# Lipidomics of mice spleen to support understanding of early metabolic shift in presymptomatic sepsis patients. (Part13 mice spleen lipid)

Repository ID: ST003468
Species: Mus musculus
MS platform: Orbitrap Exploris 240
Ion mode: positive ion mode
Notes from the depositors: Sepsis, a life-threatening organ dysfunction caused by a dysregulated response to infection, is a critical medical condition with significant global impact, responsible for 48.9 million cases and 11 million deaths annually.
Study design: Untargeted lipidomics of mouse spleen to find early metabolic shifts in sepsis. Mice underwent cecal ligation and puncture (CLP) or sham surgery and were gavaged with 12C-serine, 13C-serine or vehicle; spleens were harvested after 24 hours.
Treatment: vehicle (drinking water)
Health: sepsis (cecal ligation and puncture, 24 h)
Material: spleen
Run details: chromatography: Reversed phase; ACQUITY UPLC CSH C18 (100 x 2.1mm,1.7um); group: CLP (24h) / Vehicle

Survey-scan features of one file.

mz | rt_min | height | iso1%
266.173 | 2.23 | 2.8e5 | -
362.303 | 2.23 | 2.4e5 | -
406.293 | 2.23 | 1.9e5 | -
438.379 | 2.23 | 1.8e5 | 28
742.637 | 2.24 | 1.6e6 | 55
445.400 | 2.24 | 1.5e6 | 33
250.178 | 2.24 | 8.5e5 | -
424.283 | 2.24 | 7.8e5 | 23
211.169 | 2.24 | 6.6e5 | 12
448.185 | 2.24 | 6.2e5 | 33
244.191 | 2.24 | 4.8e5 | -
227.212 | 2.24 | 3.6e5 | -
741.640 | 2.24 | 3.6e5 | -
505.087 | 2.24 | 3.5e5 | -
347.316 | 2.24 | 2.2e5 | -
506.088 | 2.24 | 2.1e5 | 35
579.427 | 2.24 | 2.0e5 | 66
283.175 | 2.24 | 2.0e5 | -
476.216 | 2.25 | 5.2e5 | 49
778.673 | 2.25 | 3.0e5 | 47
388.254 | 2.25 | 1.9e5 | -
690.141 | 2.26 | 5.5e5 | -
692.139 | 2.26 | 3.3e5 | 49
557.414 | 2.26 | 3.0e5 | 51
484.417 | 2.26 | 2.5e5 | -
691.141 | 2.27 | 4.1e5 | -
718.171 | 2.27 | 2.6e5 | 55
540.124 | 2.28 | 8.2e5 | 47
523.097 | 2.28 | 6.1e5 | 48
538.431 | 2.28 | 4.6e5 | 37
568.155 | 2.28 | 3.3e5 | 44
510.392 | 2.29 | 2.1e5 | 29
214.918 | 2.30 | 2.3e5 | -
538.387 | 2.30 | 2.2e5 | 35
532.355 | 2.30 | 2.2e5 | 24
535.400 | 2.30 | 1.8e5 | 71
725.278 | 2.34 | 3.1e5 | 57
466.330 | 2.35 | 5.9e5 | 28
494.405 | 2.35 | 3.0e5 | 35
874.483 | 2.35 | 2.0e5 | 68
480.157 | 2.35 | 1.9e5 | 47
424.415 | 2.36 | 1.1e6 | 32
519.139 | 2.36 | 6.3e5 | 46
463.131 | 2.36 | 2.8e5 | -
547.083 | 2.36 | 1.9e5 | 36
704.191 | 2.37 | 2.6e5 | 63
466.426 | 2.39 | 6.1e5 | 32
597.116 | 2.40 | 2.3e5 | 56
441.291 | 2.40 | 1.9e5 | 30
514.380 | 2.41 | 1.8e5 | 34
429.089 | 2.43 | 1.1e6 | 41
582.208 | 2.43 | 6.0e5 | 59
447.100 | 2.43 | 5.4e5 | 43
690.141 | 2.43 | 4.2e5 | 54
459.416 | 2.44 | 1.8e6 | 28
228.196 | 2.44 | 1.4e6 | 13
445.400 | 2.44 | 8.1e5 | 27
244.191 | 2.44 | 6.0e5 | 12
250.178 | 2.44 | 4.4e5 | 12
424.282 | 2.44 | 3.3e5 | 24
408.309 | 2.44 | 3.1e5 | 24
226.180 | 2.44 | 2.8e5 | 14
559.131 | 2.44 | 2.7e5 | 49
211.169 | 2.44 | 2.6e5 | 16
575.105 | 2.44 | 2.0e5 | 49
209.154 | 2.44 | 1.8e5 | -
431.384 | 2.45 | 1.7e6 | 25
448.363 | 2.46 | 3.3e5 | 29
484.436 | 2.47 | 7.5e5 | 30
504.426 | 2.47 | 1.9e5 | 33
453.319 | 2.47 | 1.8e5 | 22
405.245 | 2.53 | 5.1e5 | -
406.251 | 2.53 | 2.9e5 | 24
421.195 | 2.54 | 3.5e5 | 28
597.116 | 2.55 | 2.0e5 | 57
614.143 | 2.56 | 2.9e5 | 52
519.371 | 2.59 | 2.1e5 | 36
469.081 | 2.61 | 6.8e5 | 38
547.402 | 2.61 | 5.7e5 | 34
447.099 | 2.61 | 4.8e5 | 38
429.089 | 2.61 | 3.5e5 | 38
474.313 | 2.61 | 3.1e5 | 27
464.126 | 2.61 | 2.7e5 | -
485.055 | 2.61 | 2.3e5 | 40
340.394 | 2.64 | 3.9e5 | 27
519.139 | 2.65 | 2.3e5 | 47
410.399 | 2.66 | 1.4e6 | 28
328.321 | 2.69 | 2.2e5 | 20
512.394 | 2.70 | 2.2e5 | 31
297.279 | 2.73 | 4.8e5 | 20
456.405 | 2.73 | 3.0e5 | 29
530.376 | 2.74 | 9.6e5 | 38
457.287 | 2.74 | 5.2e5 | 31
502.344 | 2.74 | 2.5e5 | 32
454.426 | 2.74 | 2.1e5 | 34
456.360 | 2.79 | 2.8e5 | 30
482.421 | 2.79 | 2.0e5 | 33
431.364 | 2.79 | 1.9e5 | 30
421.195 | 2.80 | 2.3e5 | 34
455.334 | 2.81 | 4.7e5 | 28
415.342 | 2.81 | 4.4e5 | 27
450.379 | 2.81 | 1.9e5 | 31
295.300 | 2.87 | 6.4e5 | 17
428.410 | 2.88 | 2.9e5 | -
616.163 | 2.92 | 1.7e6 | -
686.256 | 2.92 | 1.6e6 | -
655.206 | 2.93 | 2.0e6 | -
227.022 | 2.93 | 1.5e6 | -
429.089 | 2.93 | 1.3e6 | -
672.205 | 2.93 | 1.1e6 | -
268.978 | 2.93 | 1.0e6 | -
248.059 | 2.93 | 7.8e5 | -
685.258 | 2.94 | 1.9e6 | -
297.083 | 2.94 | 1.5e6 | -
359.028 | 2.94 | 1.1e6 | -
285.009 | 2.94 | 9.4e5 | -
281.052 | 2.96 | 6.6e5 | -
514.391 | 3.00 | 4.6e5 | -
367.227 | 3.01 | 1.2e6 | 31
798.698 | 3.01 | 2.8e5 | -
765.159 | 3.01 | 1.9e5 | -
312.362 | 3.02 | 1.2e6 | -
443.268 | 3.02 | 1.1e6 | 22
742.636 | 3.02 | 8.6e5 | 38
770.668 | 3.02 | 4.4e5 | -
300.145 | 3.02 | 3.4e5 | -
282.905 | 3.02 | 2.9e5 | -
763.566 | 3.03 | 1.1e6 | 48
746.596 | 3.03 | 9.9e5 | -
537.310 | 3.03 | 3.7e5 | 32
574.403 | 3.03 | 2.7e5 | -
236.168 | 3.03 | 2.7e5 | -
532.355 | 3.03 | 2.6e5 | -
310.310 | 3.03 | 2.6e5 | -
511.255 | 3.03 | 2.5e5 | -
762.568 | 3.03 | 2.4e5 | -
642.175 | 3.03 | 2.0e5 | -
614.142 | 3.04 | 1.1e6 | 55
560.386 | 3.04 | 7.5e5 | -
371.240 | 3.04 | 4.7e5 | -
232.928 | 3.04 | 1.9e5 | -
659.482 | 3.05 | 4.3e5 | 66
214.918 | 3.05 | 3.6e5 | -
210.110 | 3.05 | 2.5e5 | -
637.468 | 3.09 | 4.8e5 | 57
688.162 | 3.10 | 3.1e5 | 60
671.135 | 3.10 | 2.4e5 | 68
319.263 | 3.11 | 3.3e5 | 23
615.456 | 3.12 | 4.6e5 | 66
764.159 | 3.12 | 4.4e5 | 65
769.671 | 3.12 | 3.8e5 | -
210.110 | 3.12 | 2.2e5 | -
654.514 | 3.12 | 1.9e5 | -
429.278 | 3.13 | 3.4e5 | -
527.220 | 3.13 | 2.9e5 | -
654.332 | 3.14 | 2.7e5 | -
707.600 | 3.14 | 2.3e5 | 53
402.339 | 3.14 | 2.0e5 | -
931.534 | 3.14 | 1.9e5 | 62
736.597 | 3.15 | 2.0e6 | 108
202.078 | 3.15 | 1.9e6 | 11
791.548 | 3.15 | 1.5e6 | 49
818.566 | 3.15 | 1.2e6 | 48
762.569 | 3.15 | 7.4e5 | -
453.253 | 3.15 | 7.0e5 | 25
371.240 | 3.15 | 6.6e5 | 23
760.647 | 3.15 | 6.5e5 | -
785.599 | 3.15 | 6.4e5 | -
741.092 | 3.15 | 6.4e5 | -
1121.866 | 3.15 | 6.3e5 | 60
370.368 | 3.15 | 5.5e5 | -
786.601 | 3.15 | 5.3e5 | 56
854.488 | 3.15 | 5.1e5 | 48
763.053 | 3.15 | 4.9e5 | -
517.345 | 3.15 | 4.5e5 | -
785.548 | 3.15 | 4.1e5 | 44
203.086 | 3.15 | 4.0e5 | -
792.512 | 3.15 | 3.9e5 | -
768.651 | 3.15 | 3.4e5 | -
304.300 | 3.15 | 2.8e5 | -
559.443 | 3.15 | 2.7e5 | -
460.258 | 3.15 | 2.6e5 | -
869.564 | 3.15 | 2.5e5 | 65
458.233 | 3.15 | 2.1e5 | -
961.682 | 3.15 | 2.0e5 | -
745.490 | 3.15 | 1.9e5 | -
267.268 | 3.15 | 1.8e5 | -
741.582 | 3.16 | 1.5e6 | 43
397.272 | 3.16 | 1.5e6 | 22
853.539 | 3.16 | 8.0e5 | 40
768.578 | 3.16 | 5.7e5 | -
427.290 | 3.16 | 5.3e5 | 42
376.342 | 3.16 | 4.4e5 | -
825.535 | 3.16 | 3.2e5 | 66
1127.885 | 3.16 | 2.4e5 | -
424.363 | 3.16 | 2.0e5 | -
759.651 | 3.16 | 1.9e5 | -
725.610 | 3.16 | 1.9e5 | -
805.568 | 3.16 | 1.8e5 | -
503.328 | 3.17 | 6.2e5 | -
